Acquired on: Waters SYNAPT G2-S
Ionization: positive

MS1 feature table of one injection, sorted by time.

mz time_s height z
175.048 91 2.5e3 -
322.000 91 2.3e3 1
156.019 91 2.2e3 -
356.080 91 2.1e3 -
153.066 94 3.6e3 -
160.076 99 1.0e4 -
136.062 103 2.1e4 -
268.104 103 1.6e4 -
262.165 103 6.4e3 -
151.923 103 3.1e3 -
188.071 107 3.5e4 1
146.060 107 1.9e4 -
144.081 107 5.8e3 -
153.041 111 7.6e3 -
173.079 111 4.2e3 -
120.081 116 7.2e5 1
103.055 116 7.6e4 -
166.086 116 4.7e4 -
271.075 116 5.7e3 -
250.093 119 4.1e4 -
136.062 119 2.2e4 -
245.100 119 1.3e4 -
155.003 119 4.2e3 -
190.046 119 2.6e3 -
302.196 119 2.3e3 -
217.105 123 1.1e4 -
229.155 123 7.8e3 -
116.071 123 5.7e3 -
202.108 123 4.6e3 -
152.071 123 3.1e3 -
184.097 123 2.6e3 -
330.202 123 2.2e3 -
188.071 128 2.5e5 -
146.061 128 1.2e5 -
290.160 128 5.5e4 1
144.081 128 4.2e4 -
118.066 128 3.6e4 -
261.131 128 3.4e4 1
316.212 128 2.1e4 1
133.076 128 1.1e4 -
143.073 128 8.1e3 -
132.081 128 7.1e3 -
275.111 128 2.9e3 -
157.084 128 2.8e3 -
160.076 128 2.6e3 -
305.157 131 2.5e5 -
195.036 131 4.4e4 -
261.145 131 3.4e4 -
335.067 131 9.4e3 -
193.139 131 4.3e3 -
231.120 131 2.2e3 -
349.183 136 2.9e5 -
393.209 136 2.7e5 -
301.119 136 4.9e4 -
371.227 136 2.0e4 -
327.201 136 1.6e4 -
275.146 136 6.1e3 -
133.086 136 5.6e3 -
177.112 136 3.6e3 -
245.136 139 2.0e3 -
437.235 148 1.1e5 1
179.064 148 2.0e4 -
415.253 148 8.7e3 -
215.125 148 7.7e3 -
416.226 148 5.8e3 -
375.129 151 4.2e3 -
289.162 151 3.4e3 -
481.261 156 1.3e5 1
459.279 156 1.2e4 -
333.188 160 2.6e3 -
525.287 168 1.4e5 1
503.305 168 1.4e4 -
407.224 173 2.6e3 -
250.154 184 1.4e4 -
416.226 184 2.7e3 -
225.110 184 2.5e3 -
613.339 193 7.3e4 -
318.165 193 6.5e4 2
629.311 193 3.8e3 -
340.177 204 3.3e4 2
657.364 204 2.0e4 -
363.217 204 5.2e3 -
218.077 204 2.7e3 -
239.089 208 4.8e3 1
273.167 212 4.1e3 1
165.048 221 9.4e3 -
229.141 221 2.6e3 -
362.191 229 4.6e4 2
701.391 229 1.3e4 -
351.200 229 3.1e3 -
245.894 236 3.5e3 -
384.203 252 3.0e4 2
241.068 252 1.3e4 -
185.115 252 5.7e3 -
192.949 261 2.0e3 -
179.064 264 6.2e3 -
190.933 269 8.5e3 -
268.910 277 7.6e3 -
414.202 280 2.1e3 -
406.216 285 4.8e4 -
250.900 285 2.5e3 -
218.928 289 2.9e3 1
113.964 292 9.4e3 -
191.940 297 2.9e3 -
208.944 300 3.6e3 -
229.141 308 4.7e3 -
236.939 308 2.7e3 -
195.912 313 8.7e3 -
167.917 317 3.0e3 1
833.468 317 2.2e3 -
428.229 320 3.1e4 2
755.367 336 4.6e3 -
126.972 336 2.0e3 -
233.079 341 6.7e3 -
137.988 348 9.0e3 -
466.261 361 2.5e3 -
554.273 377 2.9e3 -
813.665 377 2.7e3 -
570.239 377 2.2e3 -
462.392 382 4.0e3 -
460.378 382 2.6e3 -
828.552 390 1.1e4 1
804.550 390 4.3e3 1
494.255 390 3.5e3 -
554.245 394 6.0e4 1
806.567 394 4.6e4 1
560.261 394 4.2e4 1
516.297 394 3.8e4 1
569.209 394 2.5e4 -
502.258 394 2.2e4 1
250.611 394 1.4e4 -
484.248 394 8.5e3 -
267.098 394 8.4e3 -
804.407 394 8.1e3 1
286.612 394 7.8e3 -
287.611 394 5.6e3 -
259.616 394 5.6e3 -
780.551 394 5.5e3 1
758.566 394 5.5e3 1
822.880 394 5.4e3 -
756.552 394 5.2e3 1
276.104 394 4.1e3 -
820.369 394 3.5e3 -
815.394 394 3.2e3 -
536.231 394 2.8e3 -
784.581 394 2.4e3 -
480.277 399 1.1e6 1
462.266 399 5.3e5 1
538.279 399 3.2e5 1
499.290 399 6.7e4 -
337.252 399 6.5e4 1
520.269 399 3.4e4 1
355.263 399 3.3e4 -
450.266 399 2.4e4 -
126.022 399 1.8e4 -
319.241 399 1.7e4 -
570.213 399 1.5e4 -
572.216 399 1.5e4 -
801.400 399 1.2e4 -
811.388 399 9.3e3 -
525.243 399 8.6e3 -
812.390 399 8.1e3 -
802.902 399 7.7e3 -
832.583 399 7.0e3 1
574.214 399 6.0e3 -
551.198 399 5.9e3 -
786.601 399 5.8e3 -
128.062 399 4.9e3 -
159.117 399 4.6e3 -
208.064 399 4.5e3 -
501.290 399 4.3e3 -
515.740 399 4.1e3 -
223.148 399 3.6e3 -
165.070 399 3.5e3 -
161.133 399 3.4e3 -
199.148 399 3.4e3 -
141.070 399 3.1e3 -
300.126 399 3.1e3 -
241.159 399 2.5e3 -
213.164 399 2.4e3 -
830.359 399 2.3e3 2
536.263 403 1.2e5 1
571.207 403 4.3e3 -
496.271 406 4.5e5 1
536.264 406 2.3e5 1
478.261 406 1.4e5 1
514.282 406 8.1e4 1
460.250 406 6.7e4 1
558.245 406 5.4e4 1
552.230 406 4.6e4 1
335.236 406 2.8e4 1
353.247 406 1.9e4 1
567.194 406 1.5e4 -
568.199 406 1.1e4 -
611.227 406 5.5e3 -
371.257 406 5.4e3 1
550.188 406 5.3e3 -
534.218 406 4.2e3 -
307.242 406 2.6e3 -
518.253 411 2.0e4 -
527.297 411 6.6e3 -
315.178 415 9.4e3 -
513.317 415 5.5e3 -
487.302 415 3.5e3 1
407.203 415 3.2e3 -
140.068 415 2.8e3 -
478.327 415 2.1e3 -
373.255 420 1.1e4 1
213.146 420 1.0e4 -
828.547 420 3.4e3 -
522.283 423 1.9e4 1
462.295 423 1.8e4 -
417.281 423 1.8e4 -
544.266 423 8.4e3 1
538.249 423 7.6e3 1
329.229 423 4.3e3 -
355.262 428 2.1e5 1
373.273 428 7.6e4 1
489.318 428 3.5e4 1
471.309 428 1.8e4 1
511.301 428 1.4e4 1
435.288 428 8.6e3 -
159.117 428 8.3e3 -
453.298 428 6.8e3 -
427.320 428 5.4e3 -
145.101 428 5.3e3 -
173.132 428 4.9e3 -
483.274 428 4.1e3 -
161.133 428 3.6e3 -
147.117 428 3.5e3 -
255.210 428 3.3e3 -
516.183 428 3.0e3 -
131.086 428 2.7e3 -
105.070 428 2.0e3 -
560.261 432 5.3e4 1
261.109 432 3.8e4 -
431.276 432 2.7e4 -
461.307 432 1.5e4 -
551.198 432 1.1e4 1
221.115 432 1.0e4 -
569.209 432 9.0e3 -
339.260 432 5.5e3 -
576.234 432 5.1e3 -
213.164 432 4.7e3 -
533.188 432 3.8e3 -
504.267 432 3.8e3 -
828.896 432 3.6e3 2
557.250 432 3.1e3 -
534.193 432 2.9e3 -
129.069 432 2.8e3 -
239.179 432 2.2e3 -
465.284 436 3.2e4 -
353.246 436 2.6e4 -
466.281 436 9.8e3 1
335.236 436 8.6e3 -
391.208 436 7.5e3 -
483.294 436 5.3e3 -
486.262 436 5.0e3 -
375.213 436 4.7e3 1
571.217 436 3.5e3 -
504.275 436 2.5e3 -
818.405 436 2.4e3 2
554.246 441 5.5e4 1
520.268 441 3.5e4 1
250.610 441 1.8e4 2
371.257 441 1.1e4 -
536.235 441 5.1e3 1
279.110 441 4.6e3 2
414.267 441 4.6e3 -
811.887 441 4.1e3 2
115.054 441 4.0e3 -
518.223 441 3.6e3 1
208.064 441 3.2e3 -
253.195 441 2.9e3 -
167.086 441 2.8e3 -
229.158 441 2.5e3 -
195.117 441 2.4e3 -
295.241 441 2.2e3 -
805.400 441 2.1e3 -
462.266 444 1.4e6 1
480.276 444 4.9e5 1
538.279 444 2.2e5 1
498.287 444 1.6e5 1
337.252 444 1.1e5 1
319.242 444 3.8e4 1
429.259 444 3.7e4 -
516.297 444 3.0e4 1
209.133 444 2.4e4 1
572.216 444 1.8e4 1
413.265 444 1.8e4 1
465.265 444 1.6e4 -
502.258 444 1.6e4 1
484.247 444 1.5e4 1
280.110 444 1.3e4 2
389.268 444 1.1e4 -
227.143 444 9.7e3 1
795.922 444 8.5e3 2
395.254 444 8.1e3 1
259.596 444 8.1e3 2
141.070 444 8.0e3 -
183.117 444 7.8e3 1
126.022 444 7.6e3 -
128.062 444 7.5e3 -
199.148 444 6.9e3 -
179.085 444 6.9e3 -
165.070 444 6.8e3 -
481.239 444 6.1e3 2
157.101 444 5.6e3 -
281.108 444 5.4e3 2
554.207 444 5.4e3 1
169.101 444 5.3e3 -
152.062 444 5.3e3 -
211.148 444 5.0e3 -
806.913 444 5.0e3 2
155.086 444 5.0e3 -
562.263 444 4.8e3 -
803.904 444 4.8e3 2
185.133 444 4.8e3 -
178.078 444 4.8e3 -
293.226 444 4.7e3 -
784.931 444 4.7e3 2
153.070 444 4.6e3 -
171.117 444 4.6e3 -
142.077 444 4.5e3 -
533.323 444 4.2e3 -
225.164 444 4.1e3 -
223.148 444 4.1e3 -
457.328 444 4.0e3 -
800.398 444 4.0e3 2
352.157 444 4.0e3 -
197.132 444 4.0e3 -
792.914 444 3.9e3 2
536.196 444 3.9e3 -
143.085 444 3.8e3 -
814.896 444 3.8e3 1
295.205 444 3.5e3 -
420.219 444 3.5e3 -
260.595 444 3.4e3 -
181.101 444 3.3e3 -
354.173 444 3.3e3 -
500.213 444 3.2e3 1
194.109 444 3.2e3 -
237.164 444 3.0e3 -
368.188 444 2.9e3 -
258.596 444 2.7e3 -
193.101 444 2.5e3 -
201.164 444 2.5e3 -
156.092 444 2.5e3 -
366.172 444 2.4e3 1
561.355 444 2.3e3 -
241.159 444 2.3e3 -
251.179 444 2.3e3 -
563.231 444 2.2e3 1
168.081 444 2.2e3 -
175.148 444 2.1e3 -
166.075 444 2.1e3 -
243.174 444 2.1e3 -
463.236 444 2.0e3 -
277.194 444 2.0e3 -
826.389 444 2.0e3 -
762.589 444 2.0e3 -
473.324 449 3.2e4 1
455.314 449 2.9e4 1
437.304 449 1.6e4 -
411.324 449 9.8e3 -
353.229 449 8.6e3 1
439.319 449 4.4e3 1
393.314 449 3.7e3 -
450.266 449 3.2e3 -
187.148 449 3.1e3 -
809.583 449 3.0e3 -
245.153 449 2.8e3 -
421.308 449 2.5e3 -
377.230 449 2.1e3 -
373.273 453 1.5e4 -
381.258 453 2.8e3 -
417.186 453 2.5e3 -
279.156 458 6.7e4 -
355.262 458 5.5e4 1
413.305 458 9.0e3 -
379.245 458 8.2e3 -
469.293 458 6.5e3 -
271.187 458 6.2e3 -
431.314 458 4.4e3 -
485.324 458 4.3e3 -
405.187 458 3.3e3 -
542.250 458 3.1e3 -
525.317 458 2.4e3 -
495.306 462 1.1e4 1
415.321 462 9.7e3 -
397.309 462 3.7e3 -
463.303 465 7.5e3 -
263.163 465 4.5e3 -
483.308 465 3.9e3 -
595.283 465 3.8e3 1
555.290 465 3.1e3 -
669.323 465 3.0e3 -
485.287 465 2.7e3 -
335.219 470 2.7e3 -
445.294 474 4.1e4 -
